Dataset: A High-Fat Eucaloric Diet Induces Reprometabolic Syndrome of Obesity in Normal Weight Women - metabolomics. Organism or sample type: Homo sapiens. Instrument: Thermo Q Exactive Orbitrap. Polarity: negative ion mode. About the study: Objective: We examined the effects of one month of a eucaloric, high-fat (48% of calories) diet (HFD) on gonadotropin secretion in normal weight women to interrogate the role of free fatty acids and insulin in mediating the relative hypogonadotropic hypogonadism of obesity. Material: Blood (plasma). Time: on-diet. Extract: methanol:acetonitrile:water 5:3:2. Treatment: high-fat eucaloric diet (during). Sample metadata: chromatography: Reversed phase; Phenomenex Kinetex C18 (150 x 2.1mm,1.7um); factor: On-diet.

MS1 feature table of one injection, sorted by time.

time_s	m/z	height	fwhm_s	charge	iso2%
246	336.957	4.0e4	9	-	-
246	198.932	3.1e4	10	-	-
246	162.019	3.1e4	6	-	-
246	171.946	2.3e4	2	-	-
247	338.795	2.1e5	18	-	-
247	224.974	8.2e4	12	-	-
247	272.959	2.7e4	8	-	-
247	285.990	1.0e5	11	-	-
247	236.992	7.7e4	12	-	-
247	194.981	5.5e4	14	-	-
247	232.084	4.1e4	7	-	-
247	123.038	3.2e4	21	-	-
247	165.018	2.8e4	30	-	-
247	165.066	2.7e4	7	-	-
247	144.998	1.5e5	14	-	-
247	246.886	9.4e4	13	-	-
247	134.959	7.1e4	12	-	-
247	210.950	4.9e4	9	-	-
247	262.881	4.9e4	10	-	-
247	116.962	4.8e4	9	-	-
247	274.884	4.3e4	20	-	-
247	156.962	3.9e4	13	-	-
247	198.918	3.3e4	5	-	-
247	310.826	2.7e4	3	-	-
247	156.908	2.5e4	5	-	-
248	204.903	4.4e4	21	-	-
248	173.997	3.5e4	8	-	-
248	116.936	1.9e4	9	-	-
248	102.987	3.3e4	14	-	-
248	172.996	3.4e4	5	-	-
249	238.870	3.2e5	38	-	-
249	180.965	1.5e5	14	-	-
249	134.895	5.6e4	5	-	-
249	256.910	5.6e4	12	-	-
249	182.961	4.4e4	15	-	-
249	260.942	3.6e4	8	-	-
249	117.003	3.5e4	15	-	-
249	210.900	3.4e4	14	-	-
249	286.998	3.3e4	11	-	-
249	302.952	3.3e4	5	-	-
249	242.911	3.1e4	2	-	-
249	226.927	2.7e4	6	-	-
249	117.066	2.7e4	13	-	-
249	115.006	2.7e4	9	-	-
249	189.888	2.5e4	17	-	-
249	218.068	2.3e4	3	-	-
249	237.871	2.8e5	41	-	-
249	202.987	2.7e5	13	-	-
249	234.872	2.6e5	39	-	-
249	88.987	2.4e5	41	-	-
249	118.965	1.1e5	15	-	-
249	132.980	7.0e4	12	-	-
249	200.880	5.3e4	16	-	-
249	117.019	4.6e4	15	-	-
249	260.902	4.2e4	12	-	-
249	181.072	4.1e4	18	-	-
249	187.888	4.0e4	26	-	-
249	143.915	3.9e4	17	-	-
249	178.948	3.8e4	11	-	-
249	90.970	3.4e4	10	-	-
249	172.885	3.0e4	13	-	-
249	96.044	3.0e4	19	-	-
249	133.013	2.9e4	15	-	-
249	186.887	2.6e4	17	-	-
249	113.925	2.4e4	14	-	-
249	192.964	2.4e4	8	-	-
249	108.027	2.7e4	13	-	-
249	223.083	2.4e4	2	-	-
250	96.976	8.7e4	3	-	-
250	238.954	5.3e4	13	-	-
250	178.932	5.1e4	12	-	-
251	196.943	5.4e4	13	-	-
251	152.970	4.2e4	12	-	-
251	258.943	2.9e4	17	-	-
251	170.978	2.6e4	6	-	-
252	224.938	1.4e5	15	-	-
252	175.959	6.3e4	12	-	-
252	150.937	4.9e4	9	-	-
252	184.889	4.3e4	22	-	-
252	188.887	4.1e4	26	-	-
252	192.890	2.9e4	22	-	-
252	196.910	2.7e4	16	-	-
252	176.894	2.4e4	7	-	-
252	335.798	2.1e4	9	-	-
252	162.019	2.1e4	2	-	-
252	111.007	1.9e4	4	-	-
252	400.763	1.9e4	3	-	-
252	176.970	1.8e4	1	-	-
252	144.040	1.8e4	1	-	-
252	273.883	1.6e4	3	-	-
252	180.912	1.8e4	3	-	-
252	92.013	2.5e4	4	-	-
252	135.038	2.4e4	9	-	-
253	221.121	2.1e4	4	-	-
253	99.007	3.2e4	7	-	-
253	168.948	2.6e4	10	-	-
253	204.089	2.3e4	4	-	-
253	116.914	2.1e4	7	-	-
253	125.071	2.0e4	8	-	-
253	165.066	2.2e4	10	-	-
254	221.068	2.3e4	3	-	-
254	176.960	1.9e4	4	-	-
254	136.990	1.6e4	6	-	-
254	127.050	1.8e5	21	-	-
254	139.050	1.6e5	19	-	-
254	112.039	8.0e4	23	-	-
254	169.061	5.4e4	17	-	-
254	170.056	5.4e4	8	-	-
254	194.056	5.3e4	12	-	-
254	182.056	5.1e4	11	-	-
254	177.041	4.3e4	7	-	-
254	167.045	3.6e4	18	-	-
254	142.061	3.4e4	18	-	-
254	180.041	3.4e4	16	-	-
254	126.055	3.3e4	18	-	-
254	232.084	2.9e4	3	-	-
254	209.068	2.9e4	9	-	-
254	206.068	2.7e4	4	-	-
254	189.041	2.6e4	7	-	-
254	183.934	2.4e4	10	-	-
254	220.084	2.2e4	4	-	-
254	207.052	2.0e4	5	-	-
254	178.073	1.9e4	3	-	-
254	206.906	1.8e4	4	-	-
255	140.045	2.1e5	23	-	-
255	155.045	1.3e5	16	-	-
255	84.019	6.8e4	16	-	-
255	168.041	5.5e4	12	-	-
255	156.040	4.6e4	11	-	-
255	162.030	4.4e4	19	-	-
255	165.041	4.1e4	11	-	-
255	124.039	4.0e4	33	-	-
255	84.021	3.6e4	22	-	-
255	85.039	3.3e4	22	-	-
255	131.045	3.2e4	1	-	-
255	208.072	3.2e4	4	-	-
255	138.909	3.1e4	11	-	-
255	184.072	3.1e4	3	-	-
255	223.083	2.9e4	3	-	-
255	218.068	2.8e4	3	-	-
255	190.928	2.4e4	12	-	-
255	196.905	2.3e4	6	-	-
255	140.939	2.3e4	8	-	-
255	126.038	2.1e4	14	-	-
255	171.040	2.1e4	3	-	-
255	197.067	2.1e4	4	-	-
255	195.052	1.9e4	2	-	-
255	225.062	1.9e4	4	-	-
255	88.039	1.9e4	3	-	-
255	106.036	1.6e4	3	-	-
255	262.881	1.5e4	3	-	-
255	236.870	1.7e5	36	-	-
255	239.871	1.7e5	40	-	-
255	269.983	1.9e4	3	-	-
255	210.950	1.9e4	2	-	-
256	153.041	2.5e4	10	-	-
256	131.045	2.4e4	1	-	-
256	178.942	2.4e4	14	-	-
256	96.027	2.1e4	6	-	-
256	278.836	2.1e4	4	-	-
256	242.911	2.0e4	10	-	-
256	261.819	1.8e4	2	-	-
256	96.976	8.4e4	6	-	-
256	190.888	6.1e4	28	-	-
256	150.889	4.7e4	23	-	-
256	121.003	3.0e4	12	-	-
256	142.974	2.2e4	8	-	-
256	162.019	1.7e4	4	-	-
256	142.943	2.1e4	4	-	-
256	256.846	2.1e4	6	-	-
257	256.820	2.0e4	10	-	-
257	164.888	1.9e4	7	-	-
257	400.763	2.0e4	14	-	-
258	221.068	2.4e4	7	-	-
258	184.915	2.3e4	7	-	-
258	184.072	1.8e4	7	-	-
258	203.067	1.7e4	21	-	-
258	235.872	1.4e4	17	-	-
258	253.988	1.7e4	4	-	-
258	171.019	1.6e4	19	-	-
259	134.896	3.7e4	6	-	-
259	99.007	2.2e4	3	-	-
259	97.930	1.7e4	4	-	-
259	234.976	1.3e4	3	-	-
259	242.873	1.9e5	37	-	-
259	93.008	8.8e4	2	-	-
259	252.866	2.1e4	21	-	-
259	92.013	1.3e4	3	-	-
260	255.866	2.1e4	22	-	-
260	136.039	1.6e4	6	-	-
260	158.035	1.5e4	3	-	-
260	83.026	1.7e4	4	-	-
260	88.039	1.6e4	5	-	-
261	93.008	9.8e4	11	-	-
261	149.054	1.5e4	21	-	-
262	131.081	1.6e4	6	-	-
262	172.964	1.3e4	4	-	-
262	155.056	1.3e4	3	-	-
262	158.056	1.3e4	7	-	-
263	250.867	3.2e4	30	-	-
